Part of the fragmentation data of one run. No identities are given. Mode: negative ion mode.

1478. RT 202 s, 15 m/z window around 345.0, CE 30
Product m/z | rel. int.
----- | -----
51.344 | 13
52.468 | 13
57.033 | 20
59.012 | 21
59.436 | 13
71.380 | 13
77.324 | 14
79.228 | 14
86.807 | 17
87.008 | 27
87.547 | 17
89.589 | 14
90.628 | 15
118.965 | 29
146.960 | 59
147.044 | 52
170.289 | 18
180.965 | 27
183.011 | 100
196.941 | 23
197.027 | 19
220.928 | 16
222.926 | 20
233.713 | 18
238.322 | 22
249.006 | 18
277.003 | 46
303.895 | 16
339.163 | 27
341.143 | 25
341.179 | 57

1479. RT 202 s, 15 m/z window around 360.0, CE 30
Product m/z | rel. int.
----- | -----
57.033 | 35
62.067 | 24
62.827 | 22
65.950 | 26
66.135 | 24
69.711 | 25
91.756 | 35
146.960 | 33
160.685 | 28
174.955 | 40
178.932 | 33
183.011 | 37
210.904 | 34
236.905 | 37
264.903 | 100
320.994 | 34
353.241 | 28
355.158 | 43

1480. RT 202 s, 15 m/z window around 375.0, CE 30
Product m/z | rel. int.
----- | -----
55.104 | 18
57.033 | 26
59.012 | 24
76.456 | 20
87.008 | 30
118.965 | 60
122.267 | 23
128.400 | 20
141.243 | 22
146.960 | 100
147.044 | 55
164.926 | 27
169.245 | 22
170.004 | 89
174.955 | 75
194.926 | 26
209.247 | 21
245.033 | 33
249.007 | 46
264.901 | 34
333.095 | 26
348.910 | 30

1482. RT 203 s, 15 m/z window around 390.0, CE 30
Product m/z | rel. int.
----- | -----
57.033 | 33
87.007 | 44
88.343 | 30
98.866 | 28
113.059 | 59
120.710 | 30
124.068 | 32
146.960 | 100
147.045 | 34
168.295 | 33
175.055 | 32
224.491 | 39

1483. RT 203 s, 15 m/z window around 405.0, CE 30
Product m/z | rel. int.
----- | -----
56.944 | 10
59.012 | 11
79.587 | 10
79.900 | 11
85.343 | 12
92.670 | 13
96.184 | 10
97.065 | 15
118.965 | 26
120.961 | 14
146.960 | 100
147.044 | 27
148.955 | 15
167.276 | 12
174.955 | 32
220.360 | 12
249.007 | 20
268.484 | 12
277.003 | 24

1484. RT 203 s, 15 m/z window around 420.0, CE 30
Product m/z | rel. int.
----- | -----
56.719 | 18
57.033 | 39
59.012 | 26
79.531 | 18
87.007 | 30
91.755 | 29
94.121 | 21
146.960 | 82
147.045 | 20
149.375 | 24
165.497 | 24
169.656 | 24
174.955 | 100
220.465 | 25
264.900 | 50
280.895 | 27
326.902 | 48
375.603 | 27

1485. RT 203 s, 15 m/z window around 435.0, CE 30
Product m/z | rel. int.
----- | -----
50.052 | 19
52.625 | 23
55.412 | 23
55.736 | 20
57.033 | 28
59.184 | 22
63.994 | 20
87.007 | 28
97.064 | 39
103.303 | 27
115.073 | 24
115.766 | 27
130.117 | 25
143.537 | 25
146.960 | 100
174.955 | 82
186.099 | 28
225.421 | 28
279.963 | 28
355.106 | 27
382.860 | 33

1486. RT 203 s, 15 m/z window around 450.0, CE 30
Product m/z | rel. int.
----- | -----
55.262 | 55
55.785 | 52
55.793 | 54
67.109 | 61
76.043 | 54
146.960 | 100
147.358 | 66
152.969 | 67
197.957 | 78
264.902 | 92
315.864 | 75
336.555 | 69
390.427 | 69

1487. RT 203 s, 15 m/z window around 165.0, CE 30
Product m/z | rel. int.
----- | -----
68.994 | 100
116.927 | 12
136.931 | 3

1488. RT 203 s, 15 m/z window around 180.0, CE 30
Product m/z | rel. int.
----- | -----
97.064 | 7
111.080 | 2
116.927 | 3
118.965 | 62
125.095 | 2
141.127 | 15
141.867 | 3
143.932 | 3
146.960 | 100
147.963 | 2
150.953 | 3
154.946 | 12
167.107 | 8
168.962 | 2
172.830 | 2
174.955 | 7
177.018 | 3

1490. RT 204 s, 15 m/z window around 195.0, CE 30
Product m/z | rel. int.
----- | -----
57.033 | 9
58.993 | 32
59.012 | 9
61.987 | 33
73.028 | 11
83.048 | 10
87.007 | 11
99.924 | 33
116.927 | 15
120.044 | 14
121.028 | 15
125.095 | 12
135.044 | 17
137.096 | 13
139.111 | 65
142.923 | 10
143.931 | 29
144.332 | 10
144.865 | 13
150.914 | 56
155.107 | 14
156.943 | 9
160.841 | 100
160.976 | 12
162.838 | 82
164.836 | 22
166.910 | 12
168.925 | 12
168.962 | 50
169.960 | 14
170.936 | 34
172.885 | 28
172.933 | 18
176.894 | 17
183.102 | 23
194.905 | 43

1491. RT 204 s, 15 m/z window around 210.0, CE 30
Product m/z | rel. int.
----- | -----
57.033 | 5
79.956 | 7
116.927 | 28
118.965 | 6
125.096 | 4
131.012 | 6
134.959 | 8
141.927 | 8
142.924 | 40
143.924 | 5
144.008 | 31
146.960 | 4
147.044 | 36
148.048 | 4
152.970 | 16
153.127 | 11
158.011 | 5
159.007 | 6
159.938 | 4
160.934 | 18
161.095 | 4
162.954 | 9
168.903 | 6
171.101 | 4
177.903 | 16
180.965 | 100
181.965 | 12
182.962 | 19
183.011 | 5
186.914 | 14
188.910 | 5
197.117 | 7
197.991 | 16
204.029 | 10
207.010 | 13
208.960 | 5

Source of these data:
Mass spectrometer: Thermo Q Exactive Orbitrap
Run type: standard
Material: small molecule standard mixes
Method: negative ion mode, C18 reversed phase
Sample: pulldowngroup: standards; chromatography: Reversed phase; Thermo Hypersil GOLD aQ C18 (100 x 2.1mm,1.9um); sample source: standards (STD)
Title: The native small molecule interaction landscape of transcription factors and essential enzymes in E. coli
